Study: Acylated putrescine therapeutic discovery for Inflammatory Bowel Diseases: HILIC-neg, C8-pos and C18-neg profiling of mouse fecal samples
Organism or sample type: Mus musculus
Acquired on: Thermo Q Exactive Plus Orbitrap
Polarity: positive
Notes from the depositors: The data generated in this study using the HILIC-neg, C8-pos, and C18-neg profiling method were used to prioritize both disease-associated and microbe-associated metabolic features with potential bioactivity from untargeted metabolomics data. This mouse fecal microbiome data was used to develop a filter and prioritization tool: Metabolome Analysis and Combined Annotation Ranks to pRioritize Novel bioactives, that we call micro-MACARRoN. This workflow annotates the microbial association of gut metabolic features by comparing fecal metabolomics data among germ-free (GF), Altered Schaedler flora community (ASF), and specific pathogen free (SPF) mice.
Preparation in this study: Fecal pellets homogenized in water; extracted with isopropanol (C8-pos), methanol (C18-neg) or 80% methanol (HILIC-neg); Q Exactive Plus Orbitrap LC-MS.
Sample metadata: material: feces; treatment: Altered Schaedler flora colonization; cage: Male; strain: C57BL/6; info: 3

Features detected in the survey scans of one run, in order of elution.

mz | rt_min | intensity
639.388 | 5.39 | 2.8e5
281.247 | 5.39 | 2.6e5
683.386 | 5.39 | 2.6e5
583.456 | 5.39 | 2.0e5
349.211 | 5.39 | 5.0e5
942.718 | 5.39 | 4.4e5
879.673 | 5.39 | 3.8e5
392.281 | 5.39 | 3.8e5
337.204 | 5.39 | 3.7e5
263.237 | 5.39 | 3.0e5
339.163 | 5.39 | 2.4e5
480.404 | 5.40 | 1.2e6
266.172 | 5.40 | 1.1e6
379.215 | 5.40 | 1.0e6
401.197 | 5.40 | 3.2e5
366.184 | 5.40 | 2.6e5
462.369 | 5.40 | 2.1e5
471.255 | 5.40 | 2.1e5
337.167 | 5.40 | 5.9e5
365.200 | 5.40 | 4.2e5
641.491 | 5.40 | 2.6e5
388.185 | 5.40 | 2.1e5
923.638 | 5.41 | 6.0e5
450.297 | 5.41 | 6.8e5
380.218 | 5.41 | 2.7e5
497.430 | 5.41 | 2.5e5
432.383 | 5.41 | 5.1e5
423.325 | 5.41 | 3.0e5
421.305 | 5.41 | 2.9e5
323.257 | 5.42 | 2.4e5
672.470 | 5.42 | 2.0e5
627.433 | 5.43 | 5.9e5
457.330 | 5.43 | 3.4e5
387.181 | 5.43 | 8.9e5
479.313 | 5.43 | 2.7e5
247.132 | 5.43 | 2.1e5
429.297 | 5.43 | 2.0e5
689.403 | 5.44 | 2.9e5
356.315 | 5.44 | 2.9e5
361.271 | 5.45 | 4.1e5
